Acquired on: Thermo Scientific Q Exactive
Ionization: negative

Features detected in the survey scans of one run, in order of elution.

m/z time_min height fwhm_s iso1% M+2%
219.102 2.81 4.2e4 6 - -
743.473 2.82 2.3e5 6 42 -
476.192 2.82 1.3e5 4 - -
133.066 2.82 1.0e5 6 - -
316.057 2.82 9.0e4 3 - -
472.888 2.82 8.5e4 3 - -
132.868 2.82 7.6e4 5 - -
281.248 2.82 7.2e4 4 - -
99.926 2.82 7.1e4 6 - -
401.326 2.83 7.2e4 3 - -
90.010 2.83 6.4e4 4 - -
369.250 2.83 6.2e4 4 - -
408.259 2.83 5.9e4 4 - -
210.931 2.84 1.3e5 10 - -
132.045 2.84 1.3e5 10 - -
199.134 2.84 1.2e5 6 - -
459.202 2.84 7.5e4 3 - -
168.030 2.84 6.9e4 2 - -
258.242 2.84 6.3e4 4 - -
461.348 2.85 3.5e5 7 - -
333.228 2.85 2.2e5 6 - -
409.272 2.85 1.7e5 5 - -
470.242 2.85 1.7e5 6 - -
165.055 2.85 1.4e5 6 - -
145.050 2.85 1.2e5 5 - -
119.976 2.85 1.2e5 9 - -
280.127 2.85 1.0e5 5 - -
146.908 2.85 9.7e4 6 - -
501.416 2.85 8.1e4 3 - -
510.223 2.85 7.1e4 3 - -
100.985 2.85 6.2e4 4 - -
458.190 2.85 6.1e4 4 - -
464.322 2.85 5.9e4 3 - -
435.045 2.85 5.8e4 5 - -
613.541 2.85 5.8e4 3 - -
109.040 2.85 5.7e4 53 - -
121.004 2.85 5.3e4 192 - -
269.088 2.85 5.3e4 6 - -
167.836 2.85 4.5e4 10 - -
208.934 2.86 3.8e5 6 - -
135.045 2.86 3.7e5 2 - -
421.154 2.86 1.6e5 5 - -
136.015 2.86 1.0e5 10 - -
224.165 2.86 8.4e4 6 - -
495.120 2.86 6.9e4 5 - -
144.111 2.86 6.2e4 5 - -
473.546 2.86 6.1e4 3 - -
529.461 2.86 6.0e4 8 - -
173.957 2.86 5.9e4 13 - -
127.040 2.86 5.4e4 6 - -
114.019 2.86 5.0e4 11 - -
185.118 2.86 4.8e4 8 - -
209.934 2.86 4.7e4 11 - -
420.250 2.86 3.8e4 4 - -
417.053 2.86 4.3e5 3 24 -
255.104 2.86 2.3e5 3 - -
301.005 2.86 1.7e5 5 - -
403.270 2.86 1.5e5 4 - -
221.104 2.86 1.3e5 20 - -
151.040 2.86 1.2e5 17 - -
194.906 2.86 1.2e5 17 - -
283.114 2.86 1.0e5 3 - -
436.291 2.86 9.4e4 5 - -
250.981 2.86 9.1e4 7 - -
209.067 2.86 8.4e4 4 - -
250.145 2.86 8.3e4 7 - -
118.005 2.86 8.1e4 22 - -
235.181 2.86 7.7e4 4 - -
191.107 2.86 7.5e4 9 - -
222.923 2.86 7.5e4 2 - -
122.025 2.86 7.0e4 32 - -
118.918 2.86 6.9e4 9 - -
411.269 2.86 6.5e4 3 - -
512.222 2.86 5.7e4 5 - -
144.020 2.86 5.2e4 8 - -
303.233 2.86 5.1e4 6 - -
224.056 2.86 5.0e4 4 - -
423.152 2.86 5.0e4 5 - -
197.093 2.86 4.8e4 18 - -
469.220 2.86 4.6e4 4 - -
232.924 2.86 4.4e4 10 - -
585.509 2.86 4.3e4 4 - -
213.784 2.86 4.1e4 3 - -
142.087 2.87 3.6e5 5 11 -
373.296 2.87 1.8e5 6 28 -
445.186 2.87 1.7e5 6 27 -
96.977 2.87 1.3e5 11 - -
196.025 2.87 1.1e5 6 - -
299.259 2.87 9.8e4 6 - -
238.943 2.87 8.0e4 3 - -
255.171 2.87 7.5e4 5 - -
390.044 2.87 7.1e4 3 - -
119.025 2.87 6.2e4 7 - -
232.979 2.87 5.9e4 13 - -
119.035 2.87 5.8e4 14 - -
355.168 2.87 5.3e4 6 - -
150.002 2.87 4.9e4 46 - -
293.176 2.87 4.3e4 6 - -
167.071 2.87 3.9e4 7 - -
190.051 2.88 3.5e5 5 13 -
118.030 2.88 2.1e5 7 - -
448.173 2.88 1.4e5 5 - -
385.178 2.88 9.2e4 6 - -
163.015 2.88 6.8e4 8 - -
146.061 2.88 6.8e4 3 - -
213.015 2.88 5.4e4 7 - -
135.945 2.88 4.9e4 15 - -
155.071 2.88 4.3e4 12 - -
389.382 2.88 4.3e4 5 - -
239.129 2.88 3.9e4 4 - -
302.005 2.88 3.8e4 5 - -
174.056 2.89 3.2e5 5 18 -
218.046 2.89 1.8e5 5 - -
130.066 2.89 1.0e5 5 - -
178.051 2.89 9.9e4 12 - -
286.912 2.89 4.2e4 8 - -
154.947 2.90 2.5e5 19 - -
336.898 2.90 8.7e4 14 - -
107.050 2.90 7.2e4 9 - -
108.021 2.90 5.6e4 7 - -
151.006 2.90 5.4e4 5 - -
95.010 2.90 4.8e4 6 - -
110.025 2.90 4.6e4 15 - -
112.999 2.90 4.3e4 8 - -
141.067 2.90 4.3e4 9 - -
489.343 2.90 4.1e4 6 - -
121.072 2.90 4.0e4 6 - -
211.046 2.90 3.9e4 4 - -
154.014 2.91 4.1e5 13 6 -
196.994 2.91 1.6e5 15 - -
144.066 2.91 1.2e5 24 - -
150.009 2.91 9.7e4 5 - -
138.056 2.91 7.9e4 16 - -
177.996 2.91 4.6e4 9 - -
136.026 2.92 1.3e5 9 - -
405.286 2.92 5.8e4 7 - -
157.040 2.92 5.0e4 6 - -
467.313 2.92 3.8e4 6 - -
129.092 2.93 2.1e5 8 - -
492.362 2.93 1.0e5 5 - -
94.951 2.93 4.8e4 13 - -
461.311 2.95 4.9e4 9 - -
155.082 2.95 4.0e4 13 - -
243.035 2.95 4.0e4 6 - -
491.358 2.96 4.2e5 5 - -
242.038 2.96 6.8e4 6 - -
301.060 2.96 6.7e4 6 - -
223.037 2.96 4.9e4 6 - -
236.953 2.96 3.9e4 12 - -
494.332 2.96 3.8e4 5 - -
217.062 2.97 9.9e4 6 - -
181.036 2.97 5.7e4 6 - -
100.004 2.98 5.3e4 6 - -
466.302 2.99 6.1e4 5 - -
146.024 3.00 4.3e5 8 10 -
235.953 3.01 2.4e5 13 - -
139.015 3.01 5.6e4 13 - -
258.921 3.01 5.4e4 9 - -
251.013 3.03 9.1e4 11 - -
332.859 3.03 5.2e4 12 - -
278.000 3.03 5.1e4 13 - -
146.061 3.04 9.7e4 5 12 -
219.106 3.04 7.8e4 5 - -
198.954 3.04 4.0e4 10 - -
115.076 3.05 2.9e5 37 - -
311.150 3.05 5.9e4 5 17 -
276.931 3.05 3.9e4 9 - -
252.884 3.06 2.7e5 13 - -
254.882 3.06 2.7e5 13 - -
330.861 3.06 5.2e4 12 - -
790.539 3.10 3.9e5 5 46 10
71.013 3.10 5.7e4 28 - -
183.041 3.10 5.5e4 6 - -
762.508 3.11 3.6e5 5 47 -
96.960 3.11 9.4e4 3 - -
738.508 3.13 3.0e5 4 41 7
134.894 3.13 2.4e5 5 - -
764.524 3.13 1.7e5 5 50 -
84.020 3.13 1.2e5 5 - -
742.539 3.13 9.1e4 5 47 -
136.891 3.13 6.7e4 5 - -
174.056 3.14 4.1e5 6 10 -
714.508 3.14 8.9e4 5 34 -
305.024 3.14 5.1e4 12 - -
96.970 3.14 4.4e4 6 - -
80.940 3.14 4.1e4 8 - -
98.025 3.15 1.7e5 22 - -
242.176 3.15 8.2e4 4 - -
181.077 3.15 7.3e4 4 - -
166.051 3.15 7.2e4 8 - -
327.233 3.15 3.9e4 13 - -
188.035 3.16 8.8e4 34 - -
167.061 3.16 6.5e4 4 - -
120.057 3.16 4.5e4 6 - -
224.068 3.16 4.2e4 4 - -
108.045 3.16 4.2e4 12 - -
117.056 3.16 4.1e4 7 - -
123.045 3.16 3.8e4 5 - -
87.045 3.17 4.1e5 12 4 -
172.040 3.17 2.3e5 4 11 -
